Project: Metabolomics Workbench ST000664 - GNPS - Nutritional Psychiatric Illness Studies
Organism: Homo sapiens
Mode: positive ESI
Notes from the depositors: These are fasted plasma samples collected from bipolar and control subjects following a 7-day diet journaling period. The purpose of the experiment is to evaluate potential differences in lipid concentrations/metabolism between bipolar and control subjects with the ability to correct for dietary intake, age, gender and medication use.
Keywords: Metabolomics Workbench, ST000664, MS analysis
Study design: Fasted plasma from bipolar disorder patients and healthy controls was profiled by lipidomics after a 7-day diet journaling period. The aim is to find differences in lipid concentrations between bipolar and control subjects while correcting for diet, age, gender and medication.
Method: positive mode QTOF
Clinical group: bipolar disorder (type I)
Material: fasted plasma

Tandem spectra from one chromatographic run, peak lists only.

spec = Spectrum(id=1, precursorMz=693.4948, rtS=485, mz_array=[236.2396,295.1953,321.2120,339.2179,369.2322,377.2389,576.5737,594.5605,633.4779], intensity_array=[6,18,52,7,3,15,28,4,100])

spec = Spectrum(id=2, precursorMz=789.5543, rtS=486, mz_array=[116.9677,184.0737,185.0767,195.0365,789.5491], intensity_array=[5,32,4,100,14])

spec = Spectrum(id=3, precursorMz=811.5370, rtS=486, mz_array=[184.0737,217.0188,262.2534,263.2577,613.6094,617.1765,617.5092,630.6130,631.6211,649.6343,752.5737,793.6678], intensity_array=[30,42,7,5,6,4,100,3,22,4,3,61])

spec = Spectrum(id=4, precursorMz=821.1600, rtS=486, mz_array=[184.0694,201.0509,239.0020,387.2623,392.4146,433.0255,600.6058,601.6030,601.6231,617.5195,618.5956,618.6341,619.5917,619.6303,627.5406,762.5651,762.6085,763.6002,780.5284,781.5526,791.1127,791.6188,791.6733,802.6880,803.7071,816.6664,818.5449,821.1596], intensity_array=[4,2,1,1,1,1,3,1,4,2,3,2,1,3,2,6,1,5,1,4,2,4,2,2,2,1,4,100])

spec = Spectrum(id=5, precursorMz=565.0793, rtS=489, mz_array=[116.9677,195.0363,310.9972,329.0065,353.0413,371.0555,565.0836], intensity_array=[3,27,4,12,3,100,9])

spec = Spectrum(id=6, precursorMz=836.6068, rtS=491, mz_array=[184.0740,217.0170,642.5801,652.5936,653.6038,716.4391,716.4798,776.5843,777.5933,778.6180,823.6555,833.9737], intensity_array=[20,7,100,4,48,4,4,7,84,6,5,5])

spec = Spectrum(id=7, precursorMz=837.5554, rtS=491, mz_array=[217.0182,643.5271,654.6151,778.6072,837.5543], intensity_array=[22,91,44,100,32])

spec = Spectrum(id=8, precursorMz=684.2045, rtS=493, mz_array=[73.0477,147.0656,207.0331,221.0826,267.0014,281.0510,295.1054,339.2903,341.0181,355.0716,359.0343,400.9859,429.0883,475.0026,489.0455,648.6199,651.1353,684.2012], intensity_array=[1,2,2,5,3,3,1,1,20,12,1,2,27,1,1,1,1,100])

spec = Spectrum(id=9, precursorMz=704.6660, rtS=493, mz_array=[59.0631,184.0734,262.2538,628.6041,628.6393,646.6192,704.6632], intensity_array=[11,3,1,3,1,1,100])

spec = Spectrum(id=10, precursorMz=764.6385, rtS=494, mz_array=[184.0747,282.2819,467.3717,491.3740,575.5030,579.5354,623.5030], intensity_array=[4,3,12,22,14,100,5])

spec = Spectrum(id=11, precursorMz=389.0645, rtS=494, mz_array=[116.9681,134.9794,195.0364,371.0551,389.0658], intensity_array=[28,4,100,21,6])

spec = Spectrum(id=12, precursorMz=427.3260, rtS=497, mz_array=[86.0972,118.9206,136.9337,162.9467,180.9581,184.0752,222.0206,232.9885,240.0262,264.2690,295.2058,308.2146,322.2045,324.3301,344.9873,376.4022,406.3288,418.3225,427.3278], intensity_array=[1,2,1,16,1,2,4,3,1,11,1,1,1,1,1,1,2,26,100])

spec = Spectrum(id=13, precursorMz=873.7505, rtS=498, mz_array=[184.0739,815.6985,873.7508], intensity_array=[17,100,15])

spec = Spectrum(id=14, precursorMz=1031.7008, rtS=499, mz_array=[654.6143,778.6059,837.6811,1031.7079], intensity_array=[4,12,100,19])

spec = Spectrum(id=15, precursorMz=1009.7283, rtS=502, mz_array=[184.0727,815.6996,1009.7240], intensity_array=[14,100,29])

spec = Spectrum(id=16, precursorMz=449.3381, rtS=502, mz_array=[59.0630,116.9683,195.0363,196.0399,197.0411,253.0873,253.0989,254.1010,254.9978,255.0994,255.2695,264.2675,272.9775,283.1534,328.9675,359.2240,362.8769,364.8902,373.0504,373.0676,410.3425,414.3126,419.3257,419.8428,428.3521,428.8275,432.3187,449.3426], intensity_array=[77,12,32,14,17,5,3,11,4,8,4,3,5,3,5,6,5,3,5,3,15,3,29,4,13,4,5,100])

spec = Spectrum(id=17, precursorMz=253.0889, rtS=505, mz_array=[59.0636,88.9371,114.9523,116.9686,134.9789,195.0371,253.0897], intensity_array=[51,3,3,81,7,100,12])

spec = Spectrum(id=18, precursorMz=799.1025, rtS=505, mz_array=[184.0728,217.0172,393.0385,411.0457,587.0623,605.0751,799.0959], intensity_array=[4,66,4,100,7,30,18])

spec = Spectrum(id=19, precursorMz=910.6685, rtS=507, mz_array=[184.0734,432.3537,492.3748,850.6479,852.6796,910.6608], intensity_array=[5,3,18,7,63,100])

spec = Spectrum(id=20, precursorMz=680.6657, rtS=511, mz_array=[59.0627,264.2665,381.3013,427.0059,439.1992,495.2674,519.4337,551.3297,604.5975,607.3893,621.0394,622.6073,662.6556,663.4521,670.6018,680.6653], intensity_array=[20,2,1,1,1,4,2,3,5,6,1,1,2,17,1,100])

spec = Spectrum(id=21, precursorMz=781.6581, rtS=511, mz_array=[59.0631,100.1111,184.0708,282.2780,385.2713,404.3209,598.4797,598.5076,619.5134,630.6038,630.6431,648.6224,661.4902,661.5151,720.5610,721.4728,721.5100,721.5342,721.5842,721.6232,722.4662,722.5071,746.6241,764.5175,764.5722,764.6461,771.6121,781.6687], intensity_array=[7,5,9,14,5,5,5,5,4,14,6,4,7,10,7,9,8,14,56,9,8,11,5,14,4,7,10,100])

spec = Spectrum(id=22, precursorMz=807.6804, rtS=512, mz_array=[59.0628,184.0731,185.0766,430.3287,431.3312,449.3446,645.5550,670.5994,701.4869,744.4884,746.5740,746.6068,747.5007,747.5299,747.5978,748.4929,748.5269,748.5983,748.6255,790.6404,805.0610,807.6788], intensity_array=[5,5,1,1,1,1,1,1,1,1,1,1,1,1,14,2,1,1,1,1,1,100])

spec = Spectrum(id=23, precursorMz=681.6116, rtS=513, mz_array=[59.0628,236.2366,264.2690,382.3045,383.3116,495.2683,496.2604,520.4374,551.3027,551.3323,552.3266,603.0085,604.6003,605.5912,605.6175,607.3708,608.3932,621.0362,622.0369,664.4562,664.5498,679.4793], intensity_array=[89,4,5,7,4,5,16,4,3,4,21,4,5,9,15,3,32,4,6,100,4,4])

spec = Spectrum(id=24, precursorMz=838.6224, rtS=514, mz_array=[217.0160,644.5941,655.6161,658.6551,773.5358,779.6150,820.7046], intensity_array=[7,100,15,4,3,22,3])

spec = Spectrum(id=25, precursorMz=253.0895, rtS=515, mz_array=[59.0632,116.9685,134.9781,195.0363,253.0903], intensity_array=[42,77,8,100,9])

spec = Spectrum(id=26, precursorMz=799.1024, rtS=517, mz_array=[59.0629,217.0177,411.0457,587.0551,605.0749,799.1050], intensity_array=[5,60,100,8,29,17])

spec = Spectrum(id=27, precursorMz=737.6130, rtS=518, mz_array=[59.0615,179.0031,262.2499,262.2721,419.2992,432.2757,432.3138,450.3004,579.5052,579.5330,579.5844,580.6392,619.5757,620.5895,620.6266,631.6030,632.6242,638.5987,638.6418,638.6696,650.6144,650.6520,655.6388,677.5226,702.5674,702.5916,720.5447,720.5845], intensity_array=[7,7,23,8,5,13,11,14,23,100,11,9,6,10,13,10,88,26,15,13,10,26,10,10,24,40,10,7])

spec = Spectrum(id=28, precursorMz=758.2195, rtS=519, mz_array=[147.0653,184.0735,207.0338,221.0849,266.9991,281.0504,295.1037,299.0646,326.9667,341.0201,355.0711,359.0337,415.0366,429.0887,475.0063,503.1071,758.2213], intensity_array=[2,5,1,4,1,18,1,2,2,8,6,1,6,9,1,13,100])

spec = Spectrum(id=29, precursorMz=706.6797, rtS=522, mz_array=[59.0626,184.0713,262.2513,333.2779,339.2902,385.3452,407.3165,409.3315,411.3481,435.3495,461.3732,463.3759,463.3991,465.3893,545.4525,547.4676,601.5102,601.5302,607.6238,629.5457,630.6238,646.6017,648.6273,671.5598,689.5750,706.6783], intensity_array=[10,1,1,3,2,1,1,2,3,1,2,1,1,1,6,2,1,1,2,1,3,1,1,3,4,100])

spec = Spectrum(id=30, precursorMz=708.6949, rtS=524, mz_array=[59.0629,385.3585,386.3589,387.3519,411.0323,463.4077,547.4781,549.4911,587.0664,593.5129,593.5393,593.5624,593.5884,605.0443,630.6209,631.0109,631.5126,632.6345,632.6587,636.6443,650.6571,650.6765,684.6764,691.4727,691.5166,691.5727,706.4147,708.6964], intensity_array=[10,1,2,3,1,1,1,1,1,2,3,1,1,1,1,1,1,2,1,1,1,1,1,2,3,1,1,100])
